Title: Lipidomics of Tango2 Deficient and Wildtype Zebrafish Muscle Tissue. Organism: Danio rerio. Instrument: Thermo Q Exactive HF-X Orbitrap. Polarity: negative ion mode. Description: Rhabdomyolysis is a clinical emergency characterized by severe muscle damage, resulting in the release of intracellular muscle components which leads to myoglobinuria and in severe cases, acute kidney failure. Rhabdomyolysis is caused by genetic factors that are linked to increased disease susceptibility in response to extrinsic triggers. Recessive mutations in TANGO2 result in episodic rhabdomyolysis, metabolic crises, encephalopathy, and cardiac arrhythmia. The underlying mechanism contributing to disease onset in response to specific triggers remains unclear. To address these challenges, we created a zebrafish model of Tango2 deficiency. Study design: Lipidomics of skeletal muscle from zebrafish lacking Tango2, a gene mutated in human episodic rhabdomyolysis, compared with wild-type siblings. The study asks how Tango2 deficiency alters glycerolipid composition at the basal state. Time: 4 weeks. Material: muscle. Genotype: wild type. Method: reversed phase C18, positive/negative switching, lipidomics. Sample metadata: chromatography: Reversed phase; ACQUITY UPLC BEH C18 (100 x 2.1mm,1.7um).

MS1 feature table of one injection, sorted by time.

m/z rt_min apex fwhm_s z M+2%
303.9213 2.74 1.7e5 8 - -
552.3324 2.77 1.7e6 21 1 -
218.9209 2.77 3.3e5 13 - -
432.0191 2.77 2.7e5 11 - -
590.3484 2.79 1.2e6 20 1 -
530.3264 2.79 9.3e5 15 1 -
219.8456 2.79 8.9e5 20 - -
221.8425 2.79 5.6e5 26 - -
255.8225 2.79 5.5e5 21 - -
207.8368 2.79 3.5e5 8 - -
267.2332 2.79 3.3e5 26 - -
259.8162 2.79 1.9e5 15 - -
636.1234 2.81 4.8e5 8 - -
257.8193 2.81 4.6e5 33 - -
305.2490 2.81 3.9e5 11 - -
597.3069 2.81 3.5e5 22 - -
626.0519 2.81 3.0e5 20 - -
417.2114 2.81 2.4e5 24 - -
361.0096 2.81 2.1e5 17 - -
353.2153 2.81 1.8e5 10 - -
862.6101 2.83 1.1e6 7 - -
735.2990 2.83 6.4e5 11 1 -
362.2379 2.83 6.3e5 15 - -
341.0035 2.83 3.0e5 101 - -
504.1147 2.83 2.6e5 18 - -
494.1064 2.83 1.8e5 8 - -
337.2064 2.86 1.1e6 14 - -
480.1143 2.86 5.5e5 21 - -
299.2593 2.86 4.7e5 24 - -
307.1952 2.86 3.9e5 17 - -
634.1266 2.86 3.6e5 17 - -
474.1244 2.86 3.5e5 17 - -
610.1388 2.86 3.3e5 22 - -
235.9262 2.88 2.8e5 69 - -
406.0907 2.88 2.4e5 14 - -
509.2896 2.90 1.9e6 14 1 -
608.1423 2.90 5.4e5 15 - -
839.0929 2.90 3.2e5 26 - -
519.0262 2.90 2.7e5 14 - -
794.0761 2.90 2.7e5 33 - -
341.1959 2.90 2.7e5 38 - -
533.3047 2.90 2.4e5 11 - -
205.8397 2.90 2.2e5 20 - -
599.0515 2.90 1.8e5 15 - -
477.1232 2.93 1.3e6 21 - -
464.2793 2.93 7.7e5 18 1 -
510.1486 2.93 4.7e5 18 - -
488.1458 2.93 4.0e5 18 - -
921.1724 2.93 3.6e5 15 - -
481.0096 2.93 3.3e5 206 - -
218.9081 2.93 3.3e5 10 - -
644.1191 2.93 2.8e5 18 - -
245.0796 2.93 2.1e5 11 - -
862.6301 2.95 8.9e5 10 1 -
520.1776 2.95 3.2e5 14 - -
216.9890 2.95 1.7e5 40 - -
502.2952 2.97 1.3e6 23 - -
388.2538 2.97 1.1e6 21 1 -
843.0662 2.97 7.3e5 19 - -
365.2372 2.97 2.7e5 6 - -
487.1518 2.97 2.6e5 15 - -
526.2952 3.00 1.3e6 29 1 -
403.0909 3.00 1.3e6 21 - -
514.0936 3.00 1.0e6 21 1 46
405.0877 3.00 8.6e5 18 - -
513.0999 3.00 3.3e5 17 - -
540.0381 3.00 2.8e5 28 - -
469.2848 3.00 2.8e5 12 - -
483.2737 3.02 4.2e5 24 - -
906.1905 3.02 3.6e5 62 - -
255.2267 3.02 2.0e5 11 - -
434.0265 3.04 2.4e5 33 - -
432.0191 3.04 1.6e5 11 - -
863.5286 3.07 1.2e6 13 - -
486.1487 3.07 9.5e5 21 - -
512.0966 3.09 1.2e6 21 - -
381.2326 3.09 8.0e5 15 - -
496.1777 3.09 6.7e5 19 - -
685.4186 3.09 3.7e5 8 - -
441.2242 3.09 3.5e5 15 - -
863.5931 3.09 3.3e5 13 - -
503.2985 3.09 3.2e5 22 - -
660.2176 3.09 3.2e5 12 - -
467.2244 3.09 3.0e5 19 - -
866.1186 3.09 2.0e5 12 - -
457.2523 3.11 9.5e5 8 1 -
1465.9762 3.11 5.6e5 241 - -
404.0937 3.11 3.8e5 19 - -
796.0858 3.11 3.0e5 85 - -
688.2675 3.11 2.3e5 15 - -
218.9170 3.13 1.4e6 14 - -
1035.6675 3.13 7.2e5 11 1 -
1110.5889 3.13 4.5e5 5 - -
431.0125 3.13 2.9e5 102 - -
895.1363 3.13 2.6e5 55 - -
415.0178 3.13 2.3e5 32 - -
339.2909 3.15 1.3e6 9 1 -
1061.6840 3.15 8.5e5 16 1 -
557.3213 3.15 3.5e5 20 - -
625.2348 3.15 3.0e5 25 - -
608.3202 3.15 2.3e5 24 - -
326.1880 3.15 2.2e5 9 - -
532.3048 3.18 1.7e6 27 - -
395.3171 3.18 3.8e5 42 - -
911.5028 3.18 3.4e5 13 - -
425.2586 3.20 5.4e5 11 - -
283.1106 3.20 3.5e5 13 - -
616.3642 3.20 3.1e5 7 - -
1052.6543 3.20 3.0e5 12 - -
341.0037 3.20 2.5e5 16 - -
563.1161 3.22 4.4e5 19 - -
864.5344 3.22 4.0e5 23 - -
862.5294 3.22 3.3e5 17 - -
469.2848 3.22 2.7e5 11 - -
266.9865 3.22 2.4e5 20 - -
440.9969 3.22 2.0e5 23 - -
436.0440 3.24 6.9e5 19 - -
521.0222 3.24 3.8e5 184 - -
248.9958 3.24 1.8e5 13 - -
533.3084 3.27 3.9e5 15 - -
634.3356 3.27 3.5e5 21 - -
999.6465 3.29 1.1e6 9 1 -
538.1623 3.29 3.7e5 16 - -
529.3058 3.29 2.8e5 17 - -
517.2404 3.29 2.7e5 17 - -
651.2506 3.29 2.6e5 13 - -
218.9103 3.31 1.0e6 38 - -
1087.6976 3.31 8.3e5 8 1 -
556.3194 3.31 6.9e5 15 - -
507.2738 3.31 3.7e5 12 - -
583.3393 3.31 3.0e5 19 - -
528.3110 3.31 2.7e5 19 - -
866.1190 3.31 2.3e5 12 - -
440.0383 3.31 2.0e5 13 - -
275.2024 3.33 1.8e6 17 1 -
438.0410 3.33 7.4e5 17 - -
1094.7426 3.33 4.9e5 8 1 -
375.1274 3.33 4.0e5 13 - -
912.5056 3.33 3.6e5 11 - -
796.0845 3.33 3.3e5 16 - -
1068.7277 3.33 2.1e5 11 - -
637.3083 3.35 1.0e6 13 1 -
973.6312 3.35 7.7e5 17 1 -
369.3015 3.35 5.8e5 29 - -
524.1404 3.35 5.2e5 17 - -
699.2920 3.35 4.8e5 20 - -
447.2763 3.35 3.5e5 17 - -
794.0763 3.35 3.5e5 137 - -
564.1096 3.38 1.5e6 17 1 36
453.1067 3.38 1.1e6 21 - -
536.1648 3.38 8.8e5 21 - -
862.5808 3.38 6.0e5 23 - -
370.3048 3.38 2.5e5 8 - -
511.0384 3.38 1.9e5 20 - -
863.5298 3.40 1.1e6 7 1 -
546.1938 3.40 6.9e5 19 1 -
455.1037 3.40 6.8e5 21 1 -
530.1303 3.40 5.8e5 11 - -
687.2655 3.40 3.9e5 16 - -
795.2763 3.40 2.7e5 23 - -
862.5396 3.40 2.5e5 15 - -
332.1134 3.40 1.8e5 13 - -
562.1127 3.42 1.3e6 23 - -
791.5156 3.42 4.2e5 8 - -
1365.9818 3.42 3.7e5 125 - -
351.2214 3.42 3.5e5 19 - -
463.2841 3.42 3.4e5 12 - -
447.1351 3.42 3.3e5 24 - -
218.9799 3.42 3.1e5 30 - -
454.2851 3.42 2.8e5 15 - -
1067.6722 3.42 2.2e5 11 - -
698.2890 3.44 1.4e6 25 - -
321.2108 3.44 9.9e5 15 - -
634.3752 3.44 7.9e5 13 - -
651.2881 3.44 7.0e5 25 - -
409.3329 3.44 4.5e5 29 - -
980.6762 3.44 3.8e5 11 - -
653.3016 3.44 2.3e5 8 - -
434.0266 3.44 1.9e5 16 - -
546.2833 3.47 6.1e5 15 - -
536.2543 3.47 4.7e5 11 - -
574.3538 3.47 4.2e5 23 - -
1307.5707 3.47 3.7e5 7 - -
436.0279 3.47 2.8e5 80 - -
906.1911 3.47 2.5e5 26 - -
568.2667 3.47 2.4e5 7 - -
245.0797 3.47 2.1e5 18 - -
297.1532 3.47 1.6e5 12 - -
592.3638 3.49 5.0e5 20 - -
235.9262 3.49 2.8e5 76 - -
266.9869 3.49 2.6e5 12 - -
287.2865 3.49 2.4e5 8 - -
320.9968 3.49 2.2e5 40 - -
577.2127 3.49 2.2e5 13 - -
324.9907 3.49 1.6e5 8 - -
1006.6888 3.51 1.7e6 11 1 23
512.3640 3.51 9.4e5 21 - -
863.5504 3.51 7.6e5 15 - -
1013.7347 3.51 6.9e5 9 1 -
530.3064 3.51 5.5e5 32 - -
